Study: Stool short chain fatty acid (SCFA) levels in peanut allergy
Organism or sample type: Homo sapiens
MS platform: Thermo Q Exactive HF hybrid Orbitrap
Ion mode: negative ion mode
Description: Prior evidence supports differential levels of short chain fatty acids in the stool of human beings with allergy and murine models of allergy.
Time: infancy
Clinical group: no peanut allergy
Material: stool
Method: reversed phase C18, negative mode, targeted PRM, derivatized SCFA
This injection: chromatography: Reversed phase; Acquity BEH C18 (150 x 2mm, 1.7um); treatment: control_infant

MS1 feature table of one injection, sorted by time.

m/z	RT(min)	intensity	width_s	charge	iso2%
299.132	8.46	7.3e3	7	-	-
341.160	8.46	6.1e3	2	-	-
259.909	8.46	6.1e3	16	-	-
285.116	8.46	5.9e3	2	-	-
156.065	8.46	5.7e3	3	-	-
414.091	8.47	1.1e4	3	-	-
271.155	8.47	9.4e3	16	-	-
170.832	8.47	8.1e3	57	-	-
237.897	8.47	6.6e3	24	-	-
368.086	8.48	1.7e4	3	-	-
185.081	8.48	1.4e4	20	-	-
360.857	8.48	8.6e3	28	-	-
151.039	8.48	8.1e3	37	-	-
398.886	8.48	7.0e3	41	-	-
426.847	8.48	6.3e3	18	-	-
164.045	8.48	5.8e3	15	-	-
189.076	8.48	5.7e3	2	-	-
250.964	8.48	1.2e4	45	-	-
339.163	8.48	8.2e3	30	-	-
186.938	8.48	6.4e3	7	-	-
204.966	8.48	6.0e3	2	-	-
310.160	8.48	6.0e3	1	-	-
293.884	8.49	1.8e4	70	-	-
219.862	8.49	6.7e3	16	-	-
318.951	8.49	6.6e3	2	-	-
279.954	8.49	6.0e3	5	-	-
384.884	8.49	7.7e3	36	-	-
198.922	8.49	7.0e3	18	-	-
173.044	8.49	5.9e3	6	-	-
271.118	8.49	7.3e3	20	-	-
202.960	8.49	6.1e3	21	-	-
385.132	8.50	7.1e3	22	-	-
307.141	8.50	1.7e4	3	-	-
365.888	8.50	8.3e3	14	-	-
259.118	8.51	7.6e3	35	-	-
255.123	8.51	2.0e4	11	-	-
420.840	8.51	1.1e4	61	-	-
352.911	8.51	6.3e3	18	-	-
322.892	8.51	5.7e3	10	-	-
216.898	8.52	7.9e3	7	-	-
373.168	8.52	6.9e3	8	-	-
237.955	8.52	6.5e3	18	-	-
239.053	8.52	5.9e3	5	-	-
181.015	8.52	9.4e3	12	-	-
235.990	8.52	7.3e3	23	-	-
387.875	8.52	6.6e3	16	-	-
152.924	8.52	6.3e3	3	-	-
165.893	8.53	1.3e4	59	-	-
350.923	8.53	6.1e3	6	-	-
224.912	8.53	7.8e3	25	-	-
297.080	8.53	7.1e3	19	-	-
298.119	8.53	6.1e3	3	-	-
209.012	8.53	6.1e3	27	-	-
177.904	8.53	5.7e3	12	-	-
331.154	8.54	1.4e4	8	-	-
295.079	8.54	6.5e3	3	-	-
210.983	8.54	5.9e3	12	-	-
309.879	8.54	1.4e4	53	-	-
154.995	8.54	7.5e3	44	-	-
174.996	8.55	1.6e4	7	-	-
244.897	8.55	7.6e3	21	-	-
189.870	8.55	5.8e3	7	-	-
294.884	8.55	1.2e4	43	-	-
297.116	8.56	2.2e4	11	-	-
429.859	8.56	1.2e4	63	-	-
318.874	8.56	1.1e4	46	-	-
389.891	8.56	8.0e3	46	-	-
321.191	8.57	5.7e3	7	-	-
367.906	8.57	5.7e3	2	-	-
231.087	8.58	6.4e3	22	-	-
464.125	8.58	8.8e3	3	-	-
189.920	8.58	7.1e3	8	-	-
307.922	8.58	5.9e3	3	-	-
369.137	8.59	7.2e3	15	-	-
254.905	8.59	7.3e3	36	-	-
267.886	8.59	5.7e3	2	-	-
180.929	8.60	9.5e3	16	-	-
214.144	8.60	6.3e3	23	-	-
215.066	8.60	6.6e3	8	-	-
181.931	8.60	6.6e3	15	-	-
371.116	8.62	8.0e3	6	-	-
373.904	8.62	5.7e3	11	-	-
447.220	8.62	1.9e4	14	-	-
223.901	8.62	8.7e3	56	-	-
439.140	8.62	6.9e3	15	-	-
377.866	8.62	6.1e3	20	-	-
229.144	8.63	6.3e3	4	-	-
188.932	8.63	5.9e3	7	-	-
309.869	8.63	6.0e3	14	-	-
223.200	8.63	6.0e3	1	-	-
174.914	8.64	1.5e4	12	-	-
235.861	8.64	7.8e3	37	-	-
295.881	8.64	6.0e3	10	-	-
373.155	8.64	1.6e4	3	-	-
456.127	8.64	1.4e4	3	-	-
199.899	8.64	1.4e4	49	-	-
241.882	8.64	1.3e4	59	-	-
245.102	8.64	7.3e3	32	-	-
168.948	8.64	7.0e3	6	-	-
455.093	8.65	1.9e4	3	-	-
388.102	8.65	1.3e4	3	-	-
346.136	8.65	1.0e4	3	-	-
373.168	8.65	7.5e3	5	-	-
186.112	8.65	6.5e3	43	-	-
367.906	8.65	6.0e3	4	-	-
373.090	8.65	9.0e3	3	-	-
283.100	8.65	8.5e3	17	-	-
337.888	8.65	6.2e3	10	-	-
160.914	8.66	1.1e4	5	-	-
330.146	8.66	8.9e3	8	-	-
233.946	8.66	7.7e3	39	-	-
247.074	8.66	1.6e4	15	-	-
269.056	8.66	9.6e3	16	-	-
153.867	8.66	7.2e3	17	-	-
323.168	8.66	6.0e3	6	-	-
154.945	8.66	5.9e3	3	-	-
347.072	8.67	2.0e4	16	-	-
215.009	8.67	1.7e4	4	-	-
397.129	8.67	7.3e3	7	-	-
451.269	8.67	6.2e3	2	-	-
409.130	8.68	8.8e3	13	-	-
175.060	8.69	6.3e3	24	-	-
424.911	8.69	6.1e3	12	-	-
187.060	8.69	6.9e3	13	-	-
156.065	8.69	6.5e3	15	-	-
312.935	8.69	6.9e3	30	-	-
327.973	8.69	6.3e3	8	-	-
165.929	8.69	5.7e3	9	-	-
266.994	8.70	5.7e3	3	-	-
258.106	8.71	7.3e3	16	-	-
189.920	8.71	6.0e3	7	-	-
366.930	8.71	6.4e3	3	-	-
329.160	8.72	6.4e3	4	-	-
247.889	8.72	6.0e3	4	-	-
224.912	8.72	5.7e3	7	-	-
289.890	8.72	7.1e3	9	-	-
280.937	8.72	6.3e3	4	-	-
169.049	8.72	5.9e3	4	-	-
350.923	8.73	6.6e3	3	-	-
268.868	8.73	6.1e3	10	-	-
411.145	8.74	5.9e3	5	-	-
162.018	8.74	7.9e3	26	-	-
315.877	8.74	6.7e3	3	-	-
425.161	8.75	1.6e4	6	-	-
169.832	8.75	7.9e3	57	-	-
324.942	8.75	5.7e3	2	-	-
361.201	8.76	7.0e3	2	-	-
373.149	8.76	1.4e4	9	-	-
213.112	8.77	1.1e4	11	-	-
269.139	8.77	7.4e3	15	-	-
469.280	8.77	6.6e3	1	-	-
464.878	8.77	6.0e3	18	-	-
267.886	8.77	5.8e3	5	-	-
359.170	8.77	9.9e3	20	-	-
411.893	8.78	7.2e3	47	-	-
274.960	8.78	7.0e3	12	-	-
267.847	8.78	1.3e4	60	-	-
193.061	8.78	1.0e4	3	-	-
327.144	8.78	7.5e3	3	-	-
228.095	8.78	6.5e3	10	-	-
236.067	8.79	8.2e3	3	-	-
295.079	8.79	6.6e3	6	-	-
219.845	8.79	6.3e3	3	-	-
323.168	8.79	6.2e3	6	-	-
188.932	8.79	5.7e3	4	-	-
271.061	8.80	2.0e4	3	-	-
174.996	8.80	1.5e4	11	-	-
273.134	8.80	9.6e3	22	-	-
181.015	8.80	9.6e3	9	-	-
174.915	8.80	9.3e3	2	-	-
167.106	8.80	1.8e4	15	-	-
235.990	8.81	7.9e3	19	-	-
215.926	8.81	5.9e3	10	-	-
267.872	8.82	1.2e4	2	-	-
385.132	8.82	7.1e3	19	-	-
399.919	8.82	7.0e3	14	-	-
266.994	8.82	5.9e3	8	-	-
271.155	8.82	8.1e3	8	-	-
183.026	8.82	7.3e3	35	-	-
233.966	8.82	5.7e3	2	-	-
181.931	8.83	7.0e3	13	-	-
237.955	8.83	5.9e3	5	-	-
212.019	8.83	5.8e3	3	-	-
352.911	8.83	5.7e3	8	-	-
353.142	8.83	1.9e4	11	-	-
455.095	8.83	1.6e4	3	-	-
345.170	8.83	1.2e4	5	-	-
349.108	8.83	1.0e4	6	-	-
359.133	8.83	8.0e3	6	-	-
307.118	8.83	7.6e3	3	-	-
225.915	8.83	7.5e3	19	-	-
197.807	8.83	6.4e3	4	-	-
244.897	8.83	6.0e3	15	-	-
295.881	8.83	6.0e3	9	-	-
182.920	8.83	5.9e3	10	-	-
215.009	8.84	1.5e4	7	-	-
425.125	8.84	1.3e4	13	-	-
416.228	8.84	1.1e4	3	-	-
371.189	8.84	8.8e3	4	-	-
244.887	8.84	6.6e3	24	-	-
297.243	8.84	8.3e3	7	-	-
185.042	8.85	7.8e3	30	-	-
430.927	8.85	6.5e3	37	-	-
272.898	8.85	9.8e3	60	-	-
327.973	8.85	5.7e3	4	-	-
472.158	8.86	1.2e4	2	-	-
310.861	8.86	6.6e3	11	-	-
200.997	8.86	6.6e3	2	-	-
216.898	8.86	6.0e3	6	-	-
227.128	8.86	1.1e4	11	-	-
344.125	8.86	9.5e3	13	-	-
198.922	8.86	6.1e3	8	-	-
174.913	8.87	1.6e4	5	-	-
291.883	8.87	1.1e4	42	-	-
376.114	8.87	7.7e3	3	-	-
309.869	8.87	6.5e3	3	-	-
224.912	8.87	6.3e3	6	-	-
154.989	8.87	6.3e3	2	-	-
309.856	8.87	6.1e3	3	-	-
387.876	8.87	6.2e3	12	-	-
215.066	8.87	6.3e3	16	-	-
356.940	8.87	5.8e3	3	-	-
363.869	8.88	9.7e3	43	-	-
345.901	8.88	9.4e3	30	-	-
231.087	8.88	7.1e3	20	-	-
237.955	8.88	6.6e3	8	-	-
283.064	8.88	6.4e3	2	-	-
320.870	8.88	5.9e3	5	-	-
218.933	8.88	8.6e3	59	-	-
444.890	8.88	8.5e3	58	-	-
201.076	8.90	6.6e3	13	-	-
187.060	8.90	6.2e3	6	-	-
174.996	8.91	1.5e4	11	-	-
439.140	8.91	1.4e4	7	-	-
449.122	8.91	6.0e3	7	-	-
181.973	8.92	2.0e4	8	-	-
307.890	8.92	9.0e3	58	-	-
337.888	8.92	6.5e3	14	-	-
350.923	8.92	6.4e3	10	-	-
197.922	8.92	6.3e3	26	-	-
249.934	8.92	5.7e3	5	-	-
263.889	8.92	7.5e3	17	-	-
469.226	8.92	6.6e3	2	-	-
425.161	8.93	1.6e4	7	-	-
377.866	8.93	6.9e3	5	-	-
269.139	8.93	6.0e3	1	-	-
259.118	8.93	6.0e3	17	-	-
491.086	8.93	5.7e3	3	-	-
257.175	8.93	9.2e3	5	-	-
437.848	8.93	7.6e3	35	-	-
380.136	8.93	6.2e3	2	-	-
352.911	8.93	6.0e3	5	-	-
314.873	8.93	1.2e4	60	-	-
314.168	8.93	6.8e3	8	-	-
319.888	8.93	6.2e3	23	-	-
274.960	8.93	6.1e3	4	-	-
299.159	8.94	2.1e4	12	-	-
173.117	8.94	9.3e3	21	-	-
169.049	8.94	7.3e3	9	-	-
285.134	8.94	6.5e3	8	-	-
401.121	8.94	2.2e4	3	-	-
371.116	8.94	2.0e4	4	-	-
159.101	8.94	1.7e4	15	-	-
297.060	8.94	1.2e4	4	-	-
411.184	8.94	9.7e3	3	-	-
324.172	8.94	7.6e3	2	-	-
384.884	8.94	7.5e3	21	-	-
403.878	8.94	6.2e3	15	-	-
309.869	8.94	6.0e3	2	-	-
424.911	8.94	5.9e3	5	-	-
212.910	8.94	5.8e3	5	-	-
271.118	8.94	5.8e3	11	-	-
361.202	8.95	8.2e3	3	-	-
322.886	8.95	1.3e4	60	-	-
402.898	8.95	6.7e3	15	-	-
238.113	8.95	6.0e3	3	-	-
369.905	8.96	7.5e3	44	-	-
398.886	8.96	6.4e3	4	-	-
377.217	8.96	8.2e3	8	-	-
234.157	8.96	6.7e3	10	-	-
305.098	8.97	1.2e4	4	-	-
171.101	8.97	7.0e3	6	-	-
299.081	8.97	6.5e3	2	-	-
351.900	8.97	6.1e3	7	-	-
180.029	8.97	1.2e4	17	-	-
153.867	8.97	6.8e3	4	-	-
182.899	8.97	1.4e4	62	-	-
447.126	8.97	1.0e4	3	-	-
222.905	8.97	6.9e3	9	-	-
297.243	8.98	1.2e4	12	-	-
259.155	8.98	1.0e4	4	-	-
365.002	8.98	1.0e4	3	-	-
304.088	8.98	9.0e3	3	-	-
267.111	8.98	6.1e3	2	-	-
396.072	8.98	5.9e3	1	-	-
295.079	8.98	5.7e3	4	-	-
181.015	8.98	8.8e3	10	-	-
344.144	8.98	8.3e3	2	-	-
402.089	8.98	8.0e3	2	-	-
373.132	8.98	7.2e3	6	-	-
320.870	8.98	7.2e3	3	-	-
371.189	8.98	6.2e3	14	-	-
350.923	8.98	5.8e3	1	-	-
216.898	8.98	5.8e3	5	-	-
363.005	8.99	1.6e4	3	-	-
399.919	8.99	5.9e3	3	-	-
425.096	8.99	5.7e3	3	-	-
357.155	8.99	5.7e3	9	-	-
385.132	8.99	7.1e3	5	-	-
201.076	8.99	6.9e3	11	-	-
219.845	8.99	6.3e3	11	-	-
426.847	9.00	6.9e3	28	-	-
244.985	9.00	6.7e3	13	-	-
168.029	9.00	6.3e3	4	-	-
197.807	9.00	5.8e3	13	-	-
247.889	9.00	5.7e3	4	-	-
273.170	9.01	7.6e3	6	-	-
477.117	9.01	6.2e3	3	-	-
411.854	9.01	5.9e3	6	-	-
169.049	9.01	5.7e3	3	-	-
431.131	9.02	2.2e4	3	-	-
162.892	9.02	7.4e3	14	-	-
245.102	9.02	6.2e3	10	-	-
283.154	9.03	6.5e3	3	-	-
209.012	9.03	6.4e3	12	-	-
459.884	9.03	6.3e3	29	-	-
167.835	9.04	9.2e3	57	-	-
214.144	9.04	6.5e3	20	-	-
171.101	9.04	6.3e3	6	-	-
350.923	9.04	5.8e3	2	-	-
487.236	9.04	5.8e3	2	-	-
356.161	9.05	1.1e4	11	-	-
393.893	9.05	6.4e3	5	-	-
328.130	9.05	7.5e3	6	-	-
403.878	9.05	6.2e3	4	-	-
315.833	9.05	6.0e3	7	-	-
187.060	9.05	6.0e3	8	-	-
339.908	9.06	6.7e3	10	-	-
274.960	9.06	5.8e3	11	-	-
237.955	9.06	5.7e3	3	-	-
425.161	9.06	1.7e4	5	-	-
310.861	9.06	6.8e3	12	-	-
399.919	9.06	6.2e3	5	-	-
295.137	9.06	5.8e3	4	-	-
257.175	9.08	7.8e3	13	-	-
393.893	9.08	5.9e3	3	-	-
359.170	9.09	9.7e3	6	-	-
344.978	9.09	8.9e3	6	-	-
202.960	9.09	5.7e3	5	-	-
265.910	9.09	6.8e3	54	-	-
295.100	9.09	6.6e3	3	-	-
209.920	9.09	5.7e3	3	-	-
160.934	9.10	1.4e4	36	-	-
401.121	9.10	1.1e4	3	-	-
229.873	9.10	1.1e4	61	-	-
196.921	9.10	8.5e3	59	-	-
189.920	9.10	6.6e3	21	-	-
417.082	9.10	5.8e3	4	-	-
259.909	9.10	5.8e3	13	-	-
283.134	9.10	7.1e3	3	-	-
181.015	9.10	6.8e3	7	-	-
274.885	9.11	6.9e3	1	-	-
323.168	9.11	6.3e3	9	-	-
339.126	9.11	2.0e4	15	-	-
242.874	9.11	1.1e4	4	-	-
325.147	9.11	1.0e4	9	-	-
369.137	9.11	8.2e3	30	-	-
356.940	9.11	5.8e3	6	-	-
442.147	9.12	7.6e3	2	-	-
491.086	9.12	6.8e3	10	-	-
369.191	9.12	6.6e3	6	-	-
367.906	9.12	6.4e3	2	-	-
295.881	9.12	7.1e3	3	-	-
314.923	9.12	6.8e3	13	-	-
292.986	9.12	6.5e3	10	-	-
371.106	9.12	6.3e3	2	-	-
393.098	9.13	9.1e3	4	-	-
181.931	9.13	7.9e3	13	-	-
437.848	9.13	7.1e3	4	-	-
153.867	9.13	6.3e3	5	-	-
339.144	9.13	5.8e3	5	-	-
297.061	9.13	1.4e4	11	-	-
315.144	9.14	1.0e4	11	-	-
322.892	9.14	6.2e3	3	-	-
213.037	9.14	5.9e3	2	-	-
475.267	9.14	1.7e4	3	-	-
443.256	9.14	7.2e3	2	-	-
389.891	9.15	7.6e3	8	-	-
180.029	9.15	7.4e3	2	-	-
449.122	9.15	6.6e3	4	-	-
315.833	9.15	6.2e3	5	-	-
257.818	9.15	1.4e4	60	-	-
222.051	9.15	7.9e3	3	-	-
285.116	9.15	2.3e4	4	-	-
443.095	9.15	2.1e4	3	-	-
175.060	9.15	6.2e3	3	-	-
398.886	9.15	6.0e3	11	-	-
266.994	9.15	6.0e3	16	-	-
390.901	9.15	5.9e3	3	-	-
324.175	9.15	5.8e3	2	-	-
